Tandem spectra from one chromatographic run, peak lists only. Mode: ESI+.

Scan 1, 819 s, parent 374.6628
144.074|51
147.160|22
157.105|34
170.102|55
175.113|142
177.102|38
182.108|18
184.048|27
195.096|31
197.086|24
200.100|109
205.135|44
209.161|43
211.135|21
213.118|21
221.105|19
223.112|76
225.142|18
231.144|25
235.100|34
249.086|205
250.137|28
251.152|140
263.095|40
277.172|35
278.045|17
282.272|18
291.191|51
304.207|34
305.186|34
315.162|21
328.135|17
346.186|347
347.245|83
356.167|999
357.147|214

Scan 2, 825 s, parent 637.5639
320.196|42
321.240|226
322.196|104
337.048|35
338.111|50
339.259|999
340.246|112
375.272|35
393.116|34
402.092|43
409.335|40
448.237|50
458.307|70
487.522|34
491.276|35
493.232|38
495.277|64
533.397|35
552.210|46
564.236|35
577.056|35
589.367|40
591.203|36
601.299|570
602.059|36
602.460|127
603.392|131
604.220|116
606.552|47
618.229|85
618.531|35
619.432|420
620.356|125
621.508|77
626.803|34
627.295|36

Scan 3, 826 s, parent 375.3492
157.103|77
159.103|39
171.114|39
175.134|217
177.216|76
184.055|49
195.025|47
200.077|74
205.165|63
207.043|58
209.062|97
211.050|56
212.072|46
213.123|50
221.112|51
223.123|145
224.128|53
225.131|58
234.123|41
235.128|118
236.180|53
249.137|834
250.142|317
251.161|593
252.167|59
263.190|71
277.178|144
278.149|46
291.165|105
292.324|38
305.229|104
344.214|48
346.207|367
347.211|112
356.194|999
357.249|207

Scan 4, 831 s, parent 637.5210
221.086|13
269.303|12
275.272|12
319.216|12
321.121|30
322.210|16
337.099|52
338.238|17
339.250|179
340.166|40
376.272|10
379.294|11
380.306|999
381.306|222
382.406|35
398.272|11
457.678|12
491.428|11
504.959|10
534.179|15
551.508|10
561.374|11
577.271|20
590.162|13
601.318|29
602.407|15
603.389|21
604.210|12
617.408|25
618.335|55
619.429|107
620.430|71
621.374|26
627.829|22

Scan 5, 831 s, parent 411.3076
143.013|67
147.101|81
157.135|74
159.021|115
171.072|69
173.167|172
185.049|112
187.035|79
191.098|125
213.093|89
227.250|120
229.121|98
241.145|161
251.178|117
252.214|69
255.151|70
264.942|71
267.145|581
268.120|191
269.145|258
283.098|98
285.162|278
286.164|118
287.196|252
295.249|73
323.211|129
325.182|78
327.206|99
341.255|85
353.298|66
365.227|134
391.261|999
392.349|368
393.252|630
394.180|79
395.294|176

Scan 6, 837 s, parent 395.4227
157.101|29
185.125|77
199.115|34
201.151|60
209.257|49
215.173|78
216.990|37
227.089|41
229.189|92
241.145|126
251.161|296
252.158|107
253.213|159
265.229|33
269.173|372
270.151|72
271.195|181
279.117|37
283.161|67
293.194|348
294.269|85
297.167|138
307.172|238
308.154|55
311.201|929
312.190|204
321.123|60
325.245|179
326.181|28
336.258|37
337.247|32
349.236|36
375.364|51
376.276|55
377.270|999
378.279|305

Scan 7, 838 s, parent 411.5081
155.080|97
157.071|83
171.070|143
187.138|135
191.039|147
197.135|83
199.170|92
201.094|81
213.132|105
215.160|80
227.117|122
243.019|95
251.198|183
253.094|86
267.143|235
268.127|230
269.197|373
283.180|141
285.115|150
287.113|142
291.177|89
296.244|302
305.166|80
323.195|85
327.233|99
336.211|80
339.176|81
353.252|210
354.276|79
365.313|101
375.263|375
383.232|233
392.264|312
393.255|999
394.320|294
395.223|211

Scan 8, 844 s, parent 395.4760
125.102|48
185.102|58
197.093|32
199.131|42
201.086|55
209.159|56
215.151|38
227.101|44
231.168|37
237.078|74
241.167|98
251.176|284
252.135|34
253.171|83
265.099|39
269.174|405
270.185|71
271.173|107
279.151|61
283.217|87
293.199|377
294.200|102
295.246|46
297.216|109
307.196|235
308.172|78
311.218|982
312.187|219
313.216|33
321.252|37
325.219|229
326.152|40
335.190|56
337.284|50
377.299|999
378.301|257

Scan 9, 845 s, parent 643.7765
252.773|312
323.180|207
327.209|164
337.256|466
341.348|405
350.334|274
359.214|999
368.430|155
377.334|207
409.084|241
430.217|434
442.210|196
465.088|170
473.186|278
480.167|399
491.254|333
543.429|176
545.241|187
564.646|175
581.201|247
582.522|189
590.147|180
598.509|271
600.772|218
605.693|261
606.412|250
607.304|158
608.398|255
609.359|180
624.434|670
625.953|273
626.328|273
626.524|290
627.331|310
627.714|226
642.242|158

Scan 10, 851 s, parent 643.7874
196.104|249
265.022|183
303.241|229
307.167|234
337.288|655
359.222|583
361.186|255
375.231|311
389.302|252
424.293|178
425.321|200
439.439|190
459.179|261
513.251|228
571.306|216
583.262|272
584.326|179
597.307|187
600.362|260
603.422|300
605.526|470
606.408|502
607.363|579
608.349|598
609.290|231
623.273|261
624.215|726
624.434|699
625.370|913
626.363|503
627.272|313
637.466|217
638.442|999
639.456|839
640.409|196
641.401|946

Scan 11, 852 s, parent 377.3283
142.137|50
155.105|70
157.092|370
158.092|54
159.124|165
171.121|170
176.161|68
183.142|114
185.061|56
195.073|99
197.154|166
199.112|53
209.101|207
211.133|175
223.083|95
225.109|90
227.125|64
236.105|67
237.113|98
249.165|292
250.145|109
251.153|999
252.174|206
253.143|146
265.192|79
279.214|78
291.139|80
293.188|374
295.155|55
297.214|75
305.262|63
307.256|111
347.201|323
348.171|61
357.177|855
358.235|124

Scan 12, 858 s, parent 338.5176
106.076|104
107.115|21
118.051|29
120.094|27
123.114|35
125.021|22
133.055|33
134.093|999
134.941|56
149.053|20
151.178|38
161.092|26
170.114|51
171.053|41
199.084|15
208.990|16
226.049|85
233.084|33
239.204|35
251.178|19
252.090|65
253.065|41
256.137|98
266.110|292
267.129|619
268.095|75
268.256|24
276.961|19
277.991|18
280.303|19
281.179|60
282.246|194
283.228|92
296.178|16
301.116|42
303.263|45

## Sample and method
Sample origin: Fungi
Mass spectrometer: amaZon X
Preparation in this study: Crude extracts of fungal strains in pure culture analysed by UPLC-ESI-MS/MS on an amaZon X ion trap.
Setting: root endosphere isolate
Method: UPLC-ESI-MS/MS, amaZon X
Material: crude extract of pure fungal culture
Dataset: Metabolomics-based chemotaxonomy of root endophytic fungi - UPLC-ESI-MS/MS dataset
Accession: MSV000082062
